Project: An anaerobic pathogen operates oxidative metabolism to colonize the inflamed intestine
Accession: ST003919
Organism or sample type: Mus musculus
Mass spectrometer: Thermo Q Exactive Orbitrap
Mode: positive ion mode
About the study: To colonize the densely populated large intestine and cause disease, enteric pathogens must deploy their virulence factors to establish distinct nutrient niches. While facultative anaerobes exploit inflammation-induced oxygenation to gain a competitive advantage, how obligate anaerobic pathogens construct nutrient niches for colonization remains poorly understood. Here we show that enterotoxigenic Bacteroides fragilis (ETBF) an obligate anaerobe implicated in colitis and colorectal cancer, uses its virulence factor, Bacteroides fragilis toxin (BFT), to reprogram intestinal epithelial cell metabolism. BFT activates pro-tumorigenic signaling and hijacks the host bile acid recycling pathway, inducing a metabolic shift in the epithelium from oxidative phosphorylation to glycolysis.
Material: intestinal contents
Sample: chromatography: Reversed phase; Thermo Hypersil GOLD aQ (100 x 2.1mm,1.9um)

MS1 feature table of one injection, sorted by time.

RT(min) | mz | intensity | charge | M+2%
16.57 | 80.0498 | 1.1e6 | - | -
16.57 | 87.0808 | 9.2e5 | - | -
16.58 | 74.0964 | 4.2e6 | - | -
16.58 | 118.0861 | 2.5e6 | - | -
16.58 | 330.2637 | 1.1e6 | - | -
16.58 | 92.0372 | 9.4e5 | - | -
16.59 | 408.3108 | 6.1e6 | 1 | 3
16.59 | 436.3421 | 3.5e6 | 1 | 4
16.59 | 373.2736 | 1.4e6 | - | -
16.59 | 110.0199 | 8.0e5 | - | -
16.60 | 74.0964 | 4.3e6 | - | -
16.60 | 84.0812 | 8.4e6 | - | -
16.61 | 84.0812 | 8.2e6 | - | -
16.63 | 300.2896 | 1.0e6 | 1 | 2
16.63 | 74.0964 | 4.2e6 | - | -
16.64 | 426.2613 | 1.2e6 | 1 | 2
16.64 | 118.0861 | 2.2e6 | - | -
16.65 | 84.0812 | 7.2e6 | - | -
16.65 | 118.0861 | 2.1e6 | - | -
16.66 | 84.0812 | 7.5e6 | - | -
16.66 | 118.0862 | 2.0e6 | - | -
16.68 | 110.0199 | 8.1e5 | - | -
16.70 | 84.0812 | 7.8e6 | - | -
16.70 | 74.0964 | 4.1e6 | - | -
16.70 | 118.0862 | 2.0e6 | - | -
16.70 | 83.0609 | 1.9e6 | - | -
16.72 | 74.0964 | 4.5e6 | - | -
16.74 | 110.0200 | 8.4e5 | - | -
16.74 | 84.0812 | 7.6e6 | - | -
16.76 | 84.0812 | 7.3e6 | - | -
16.76 | 80.0498 | 1.0e6 | - | -
16.76 | 90.5262 | 8.1e5 | - | -
16.77 | 74.0964 | 3.8e6 | - | -
16.77 | 203.1431 | 1.1e6 | 1 | -
16.77 | 84.0812 | 8.0e6 | - | -
16.78 | 87.0808 | 8.4e5 | - | -
16.79 | 84.0812 | 7.8e6 | - | -
16.79 | 258.2791 | 2.8e6 | 1 | 1
16.79 | 83.0609 | 2.1e6 | - | -
16.80 | 84.0812 | 7.7e6 | - | -
16.80 | 110.0199 | 8.0e5 | - | -
16.82 | 118.0861 | 2.1e6 | - | -
16.84 | 118.0861 | 2.2e6 | - | -
16.84 | 74.0964 | 3.6e6 | - | -
16.84 | 84.0812 | 7.6e6 | - | -
16.85 | 84.0812 | 7.8e6 | - | -
16.86 | 74.0964 | 4.1e6 | - | -
16.86 | 83.0609 | 1.9e6 | - | -
16.87 | 110.0199 | 8.1e5 | - | -
16.87 | 74.0964 | 3.8e6 | - | -
16.88 | 74.0964 | 4.0e6 | - | -
16.88 | 302.3053 | 1.7e6 | 1 | 2
16.88 | 84.0812 | 7.3e6 | 1 | -
16.89 | 84.0812 | 7.5e6 | - | -
16.91 | 84.0812 | 8.0e6 | - | -
16.91 | 74.0964 | 4.0e6 | - | -
16.94 | 110.0199 | 8.2e5 | - | -
16.94 | 84.0812 | 7.7e6 | - | -
16.97 | 84.0812 | 7.4e6 | - | -
16.97 | 118.0861 | 2.1e6 | - | -
16.98 | 84.0812 | 7.8e6 | - | -
16.99 | 80.0498 | 1.1e6 | - | -
16.99 | 74.0964 | 4.0e6 | - | -
17.01 | 118.0861 | 2.1e6 | - | -
17.01 | 83.0608 | 1.6e6 | - | -
17.01 | 83.0609 | 2.0e6 | - | -
17.01 | 84.0812 | 7.4e6 | - | -
17.03 | 74.0964 | 4.5e6 | 1 | -
17.04 | 118.0861 | 2.0e6 | - | -
17.05 | 84.0812 | 7.7e6 | - | -
17.06 | 83.0609 | 1.8e6 | - | -
17.08 | 118.0861 | 2.0e6 | - | -
17.08 | 440.2771 | 3.0e6 | 1 | 3
17.09 | 118.0861 | 1.9e6 | - | -
17.10 | 74.0964 | 4.1e6 | - | -
17.10 | 200.2009 | 1.8e6 | 1 | -
17.10 | 84.0812 | 8.1e6 | - | -
17.12 | 83.0609 | 2.2e6 | - | -
17.12 | 92.0372 | 9.3e5 | - | -
17.12 | 84.0812 | 7.7e6 | - | -
17.13 | 483.3446 | 1.3e6 | 1 | 6
17.16 | 74.0964 | 4.2e6 | - | -
17.16 | 118.0862 | 2.2e6 | - | -
17.19 | 118.0862 | 2.0e6 | - | -
17.19 | 356.2794 | 1.8e6 | 1 | 2
17.20 | 84.0812 | 6.8e6 | - | -
17.20 | 74.0964 | 4.1e6 | - | -
17.21 | 84.0813 | 7.6e6 | - | -
17.21 | 74.0964 | 4.1e6 | - | -
17.23 | 457.3675 | 8.1e5 | 1 | 5
17.23 | 83.0609 | 2.1e6 | - | -
17.25 | 80.0498 | 1.1e6 | - | -
17.25 | 118.0862 | 1.8e6 | - | -
17.26 | 74.0964 | 4.2e6 | - | -
17.26 | 84.0812 | 7.6e6 | - | -
17.26 | 83.0609 | 2.2e6 | - | -
17.27 | 356.2794 | 2.3e6 | 1 | 2
17.27 | 92.0372 | 9.8e5 | - | -
17.27 | 74.0964 | 4.2e6 | - | -
17.27 | 440.2771 | 3.7e6 | 1 | 3
17.28 | 84.0812 | 7.6e6 | - | -
17.28 | 74.0964 | 4.0e6 | - | -
17.29 | 193.1588 | 1.3e6 | - | -
17.29 | 84.0812 | 7.5e6 | - | -
17.29 | 74.0964 | 4.1e6 | - | -
17.32 | 118.0861 | 2.0e6 | - | -
17.32 | 84.0812 | 6.8e6 | - | -
17.33 | 84.0812 | 7.2e6 | - | -
17.33 | 74.0964 | 4.3e6 | - | -
17.35 | 267.1720 | 9.0e5 | 1 | -
17.35 | 80.0498 | 1.2e6 | - | -
17.36 | 83.0609 | 2.0e6 | - | -
17.36 | 84.0812 | 7.2e6 | - | -
17.36 | 74.0964 | 4.3e6 | - | -
17.37 | 118.0861 | 1.8e6 | - | -
17.38 | 74.0964 | 4.4e6 | - | -
17.40 | 118.0861 | 1.8e6 | - | -
17.40 | 74.0964 | 3.9e6 | - | -
17.41 | 74.0964 | 4.3e6 | - | -
17.42 | 74.0964 | 4.5e6 | - | -
17.42 | 616.3456 | 1.4e6 | 1 | 7
17.43 | 84.0813 | 6.8e6 | - | -
17.44 | 457.3311 | 8.9e5 | 1 | 4
17.44 | 84.0812 | 7.4e6 | - | -
17.45 | 267.1719 | 1.2e6 | 1 | -
17.47 | 482.3324 | 1.1e6 | 1 | 4
17.47 | 83.0609 | 2.0e6 | - | -
17.47 | 84.0812 | 7.1e6 | - | -
17.47 | 74.0964 | 4.2e6 | - | -
17.48 | 118.0862 | 2.0e6 | - | -
17.48 | 84.0812 | 7.5e6 | 1 | -
17.49 | 83.0609 | 2.2e6 | - | -
17.49 | 74.0964 | 4.3e6 | - | -
17.54 | 84.0812 | 7.4e6 | - | -
17.54 | 74.0964 | 5.2e6 | 1 | -
17.54 | 83.0609 | 2.1e6 | - | -
17.55 | 84.0812 | 7.1e6 | - | -
17.57 | 118.0862 | 1.9e6 | - | -
17.58 | 84.0812 | 7.4e6 | 1 | -
17.58 | 74.0964 | 3.8e6 | - | -
17.58 | 87.0808 | 8.6e5 | - | -
17.58 | 84.0812 | 7.3e6 | - | -
17.58 | 356.2794 | 1.0e6 | 1 | -
17.58 | 92.0372 | 1.0e6 | - | -
17.61 | 80.0498 | 1.3e6 | - | -
17.62 | 84.0812 | 7.5e6 | - | -
17.63 | 84.0812 | 7.0e6 | - | -
17.65 | 74.0964 | 4.3e6 | - | -
17.65 | 118.0862 | 2.0e6 | - | -
17.65 | 74.0964 | 3.9e6 | - | -
17.68 | 84.0812 | 7.0e6 | - | -
17.69 | 118.0862 | 1.8e6 | - | -
17.69 | 74.0964 | 4.2e6 | - | -
17.70 | 340.2846 | 1.0e6 | 1 | 2
17.70 | 295.2268 | 9.0e5 | 1 | -
17.72 | 74.0964 | 4.2e6 | - | -
17.72 | 84.0812 | 6.9e6 | 1 | -
17.72 | 118.0862 | 1.9e6 | - | -
17.73 | 74.0964 | 4.1e6 | - | -
17.75 | 84.0812 | 6.9e6 | - | -
17.75 | 83.0609 | 2.0e6 | - | -
17.76 | 84.0813 | 7.0e6 | 1 | -
17.77 | 92.0372 | 1.1e6 | - | -
17.77 | 74.0964 | 4.0e6 | - | -
17.78 | 84.0812 | 7.3e6 | - | -
17.78 | 83.0609 | 2.2e6 | - | -
17.79 | 84.0812 | 7.2e6 | - | -
17.79 | 74.0964 | 4.1e6 | - | -
17.79 | 83.0609 | 1.9e6 | - | -
17.80 | 295.2268 | 2.2e6 | 1 | 2
17.80 | 340.2846 | 1.5e6 | 1 | 3
17.81 | 74.0964 | 4.4e6 | - | -
17.81 | 118.0862 | 2.1e6 | - | -
17.82 | 74.0964 | 4.2e6 | - | -
17.83 | 84.0813 | 5.9e6 | - | -
17.83 | 74.0964 | 4.1e6 | - | -
17.84 | 74.0964 | 4.3e6 | - | -
17.86 | 84.0812 | 7.2e6 | - | -
17.86 | 74.0964 | 4.4e6 | - | -
17.87 | 304.2999 | 3.4e6 | 1 | 2
17.90 | 84.0812 | 6.7e6 | - | -
17.91 | 118.0862 | 2.1e6 | - | -
17.92 | 87.0809 | 8.6e5 | - | -
17.92 | 84.0812 | 7.1e6 | - | -
17.92 | 74.0964 | 4.2e6 | - | -
17.92 | 454.2928 | 4.1e6 | 1 | 3
17.93 | 83.0609 | 2.2e6 | - | -
17.94 | 496.3480 | 1.1e6 | 1 | 5
17.97 | 295.2268 | 2.1e6 | 1 | 2
17.98 | 84.0812 | 7.0e6 | 1 | -
17.98 | 340.2846 | 1.5e6 | 1 | 2
17.99 | 83.0609 | 2.3e6 | - | -
18.00 | 74.0964 | 4.5e6 | - | -
18.00 | 118.0862 | 2.0e6 | - | -
18.01 | 84.0812 | 6.4e6 | - | -
18.04 | 84.0812 | 6.9e6 | - | -
18.04 | 118.0862 | 1.9e6 | - | -
18.06 | 84.0813 | 6.1e6 | - | -
18.06 | 74.0964 | 4.1e6 | - | -
18.08 | 84.0812 | 7.0e6 | 1 | -
18.08 | 74.0964 | 4.3e6 | - | -
18.08 | 80.0498 | 1.3e6 | - | -
18.08 | 496.3398 | 1.1e6 | 1 | 4
18.08 | 441.3364 | 9.7e5 | 1 | 5
18.08 | 118.0862 | 2.0e6 | - | -
18.08 | 471.2719 | 8.1e5 | 1 | 5
18.09 | 83.0609 | 2.3e6 | - | -
18.09 | 84.0813 | 7.1e6 | 1 | -
18.11 | 84.0812 | 7.2e6 | - | -
18.11 | 74.0964 | 4.3e6 | - | -
18.11 | 83.0609 | 2.3e6 | - | -
18.11 | 111.0202 | 9.0e5 | - | -
18.12 | 84.0812 | 6.7e6 | - | -
18.13 | 496.3482 | 2.0e6 | 1 | 4
18.13 | 74.0964 | 4.4e6 | 1 | -
18.13 | 118.0862 | 2.0e6 | - | -
18.13 | 80.0498 | 1.3e6 | - | -
18.13 | 501.3034 | 8.4e5 | 1 | 4
18.14 | 84.0813 | 6.9e6 | - | -
18.14 | 83.0609 | 1.9e6 | - | -
18.14 | 84.0812 | 6.7e6 | - | -
18.16 | 74.0964 | 4.3e6 | - | -
18.17 | 80.0498 | 1.4e6 | - | -
18.17 | 83.0609 | 1.9e6 | - | -
18.17 | 92.0372 | 1.0e6 | - | -
18.19 | 324.2170 | 1.3e6 | 1 | -
18.20 | 74.0964 | 4.0e6 | - | -
18.20 | 279.1591 | 2.9e6 | 1 | 1
18.20 | 149.0235 | 9.3e5 | - | -
18.20 | 84.0812 | 6.4e6 | - | -
18.21 | 118.0862 | 1.8e6 | - | -
18.22 | 118.0862 | 1.8e6 | - | -
18.23 | 84.0813 | 6.2e6 | - | -
18.23 | 83.0609 | 1.9e6 | - | -
18.25 | 149.0235 | 8.5e5 | 1 | -
18.27 | 84.0812 | 5.8e6 | 1 | -
18.28 | 74.0964 | 4.2e6 | - | -
18.29 | 84.0812 | 6.3e6 | - | -
18.29 | 118.0862 | 1.8e6 | - | -
18.31 | 84.0812 | 6.7e6 | 1 | -
18.31 | 74.0964 | 4.6e6 | 1 | -
18.31 | 83.0609 | 2.2e6 | - | -
18.31 | 111.0202 | 1.0e6 | - | -
18.32 | 118.0862 | 1.9e6 | - | -
18.32 | 297.2425 | 1.6e6 | 1 | 2
18.32 | 342.3003 | 1.2e6 | 1 | 2
18.32 | 92.0372 | 1.0e6 | - | -
18.32 | 87.0809 | 8.4e5 | - | -
18.33 | 84.0812 | 6.3e6 | - | -
18.34 | 74.0964 | 3.9e6 | - | -
18.35 | 84.0812 | 6.3e6 | - | -
18.35 | 83.0609 | 2.1e6 | - | -
18.35 | 118.0862 | 1.9e6 | - | -
18.37 | 83.0609 | 1.9e6 | - | -
18.38 | 84.0812 | 6.3e6 | - | -
18.39 | 84.0813 | 5.8e6 | - | -
18.39 | 74.0964 | 4.3e6 | - | -
18.40 | 118.0862 | 1.9e6 | - | -
18.41 | 84.0813 | 5.6e6 | - | -
18.42 | 74.0964 | 4.2e6 | - | -
18.42 | 83.0609 | 2.0e6 | - | -
18.42 | 80.0498 | 1.4e6 | - | -
18.42 | 111.0202 | 1.1e6 | - | -
18.43 | 84.0812 | 6.0e6 | - | -
18.44 | 74.0964 | 4.2e6 | - | -
18.44 | 83.0609 | 1.8e6 | - | -
18.48 | 74.0964 | 4.1e6 | - | -
18.49 | 84.0812 | 6.3e6 | - | -
18.49 | 111.0202 | 1.1e6 | - | -
18.53 | 162.0761 | 8.7e5 | - | -
18.53 | 84.0812 | 6.0e6 | 1 | -
18.53 | 74.0964 | 4.1e6 | - | -
18.55 | 111.0201 | 1.1e6 | - | -
18.55 | 297.2424 | 6.3e6 | 1 | 2
18.55 | 74.0964 | 4.5e6 | - | -
18.55 | 342.3002 | 4.5e6 | 1 | 2
18.55 | 118.0861 | 2.0e6 | - | -
18.55 | 319.2243 | 2.0e6 | 1 | 2
18.55 | 279.2318 | 1.7e6 | 1 | 2
18.56 | 83.0609 | 2.0e6 | - | -
18.57 | 80.0498 | 1.5e6 | - | -
18.57 | 84.0812 | 5.8e6 | - | -
18.57 | 74.0964 | 4.4e6 | - | -
18.58 | 84.0813 | 5.4e6 | - | -
18.58 | 83.0609 | 1.4e6 | - | -
18.59 | 74.0964 | 4.2e6 | - | -
18.59 | 84.0812 | 5.7e6 | - | -
18.63 | 111.0201 | 1.1e6 | - | -
18.64 | 74.0964 | 4.3e6 | - | -
18.64 | 84.0812 | 6.2e6 | - | -
18.64 | 83.0609 | 2.0e6 | - | -
18.67 | 111.0202 | 1.3e6 | - | -
18.67 | 84.0812 | 6.2e6 | - | -
18.67 | 118.0861 | 1.9e6 | - | -
18.70 | 74.0964 | 4.1e6 | - | -
18.71 | 74.0964 | 4.7e6 | - | -
18.71 | 283.2631 | 3.5e6 | 1 | 2
18.72 | 84.0812 | 5.9e6 | 1 | -
18.74 | 74.0964 | 4.6e6 | - | -
18.74 | 118.0862 | 2.0e6 | - | -
18.74 | 83.0609 | 1.9e6 | - | -
18.75 | 83.0609 | 2.0e6 | - | -
18.77 | 74.0964 | 4.7e6 | 1 | -
18.77 | 118.0862 | 2.1e6 | - | -
18.78 | 510.3639 | 6.1e6 | 1 | 5
18.78 | 80.0498 | 1.6e6 | - | -
18.78 | 515.3193 | 2.9e6 | 1 | 5
18.78 | 331.2842 | 1.3e6 | 1 | 2
18.78 | 74.0964 | 4.7e6 | - | -
18.79 | 84.0812 | 6.5e6 | - | -
18.79 | 83.0609 | 2.2e6 | - | -
18.81 | 74.0964 | 4.7e6 | - | -
18.81 | 118.0862 | 2.0e6 | - | -
18.81 | 90.5262 | 8.0e5 | - | -
18.81 | 84.0813 | 6.0e6 | - | -
18.81 | 74.0964 | 4.5e6 | - | -
18.82 | 84.0813 | 5.9e6 | - | -
18.82 | 629.3297 | 8.6e5 | 1 | 8
18.83 | 647.3403 | 8.1e5 | 1 | 9
18.84 | 84.0812 | 6.3e6 | - | -
18.85 | 84.0813 | 5.4e6 | - | -
18.85 | 118.0862 | 2.0e6 | - | -
18.86 | 80.0498 | 1.5e6 | - | -
18.86 | 439.3207 | 1.2e6 | 1 | 5
18.86 | 457.3312 | 1.1e6 | 1 | 5
18.86 | 74.0964 | 4.6e6 | - | -
18.86 | 83.0609 | 2.1e6 | - | -
18.88 | 74.0964 | 4.7e6 | 1 | -
18.88 | 441.3728 | 2.9e6 | 1 | 6
18.88 | 92.0372 | 1.1e6 | - | -
18.88 | 369.3516 | 1.0e6 | - | -
18.88 | 84.0812 | 5.9e6 | 1 | -
18.88 | 74.0964 | 4.8e6 | 1 | -
18.89 | 84.0813 | 5.5e6 | 1 | -
18.90 | 84.0812 | 5.9e6 | 1 | -
18.91 | 74.0964 | 4.6e6 | - | -
18.91 | 90.5262 | 8.4e5 | - | -
18.93 | 84.0812 | 5.9e6 | - | -
18.94 | 74.0964 | 4.6e6 | - | -
18.95 | 84.0812 | 6.1e6 | 1 | -
18.95 | 87.0809 | 8.2e5 | - | -
18.96 | 74.0964 | 4.8e6 | - | -
18.96 | 83.0609 | 2.1e6 | - | -
18.96 | 118.0862 | 1.8e6 | - | -
18.98 | 80.0498 | 1.5e6 | - | -
18.99 | 92.0372 | 1.0e6 | - | -
19.00 | 84.0812 | 5.6e6 | - | -
19.01 | 84.0813 | 5.7e6 | - | -
19.02 | 84.0812 | 5.4e6 | - | -
19.02 | 74.0964 | 4.8e6 | - | -
19.03 | 118.0862 | 2.0e6 | - | -
19.04 | 74.0964 | 5.1e6 | - | -
19.04 | 92.0372 | 1.0e6 | - | -
19.04 | 259.2058 | 8.4e5 | 1 | 2
19.06 | 84.0813 | 5.7e6 | - | -
19.08 | 84.0813 | 5.0e6 | - | -
19.09 | 74.0964 | 4.7e6 | - | -
19.10 | 84.0812 | 5.6e6 | - | -
19.10 | 118.0862 | 2.0e6 | - | -
19.12 | 84.0813 | 5.7e6 | - | -
19.12 | 118.0862 | 1.9e6 | - | -
19.13 | 74.0964 | 4.2e6 | - | -
19.14 | 84.0812 | 5.7e6 | 1 | -
19.14 | 74.0964 | 4.5e6 | - | -
19.15 | 84.0813 | 5.2e6 | 1 | -
19.15 | 83.0609 | 1.9e6 | - | -
19.18 | 84.0812 | 5.8e6 | - | -
19.18 | 118.0862 | 1.9e6 | - | -
19.18 | 90.5262 | 8.0e5 | - | -
19.19 | 74.0964 | 4.1e6 | - | -
19.20 | 83.0609 | 1.8e6 | - | -
19.21 | 83.0609 | 2.0e6 | - | -
19.22 | 111.0202 | 1.4e6 | - | -
19.22 | 428.1986 | 1.2e6 | 1 | -
19.24 | 74.0964 | 3.9e6 | - | -
19.24 | 74.0964 | 4.1e6 | - | -
19.25 | 84.0813 | 5.9e6 | - | -
19.26 | 83.0609 | 1.6e6 | - | -
19.27 | 74.0964 | 3.7e6 | 1 | -
19.27 | 111.0201 | 1.5e6 | - | -
19.28 | 439.3570 | 5.1e6 | 1 | 5
19.28 | 74.0964 | 4.1e6 | 1 | -
19.28 | 83.0609 | 2.2e6 | - | -
19.28 | 482.3242 | 1.1e6 | 1 | 4
19.29 | 84.0812 | 6.2e6 | 1 | -
19.31 | 92.0372 | 1.1e6 | - | -
19.33 | 84.0813 | 5.3e6 | - | -
19.34 | 84.0812 | 5.8e6 | - | -
19.34 | 74.0964 | 3.8e6 | - | -
19.36 | 111.0201 | 1.4e6 | - | -
19.36 | 74.0964 | 3.7e6 | - | -
19.36 | 83.0609 | 1.9e6 | - | -
19.36 | 80.0498 | 1.5e6 | - | -
19.37 | 74.0964 | 3.5e6 | - | -
19.37 | 118.0862 | 2.0e6 | - | -
19.37 | 485.2874 | 1.7e6 | 1 | 4
19.38 | 313.2735 | 9.7e5 | 1 | 2
19.39 | 84.0812 | 6.3e6 | - | -
19.41 | 74.0964 | 3.8e6 | - | -
19.41 | 118.0862 | 2.0e6 | - | -
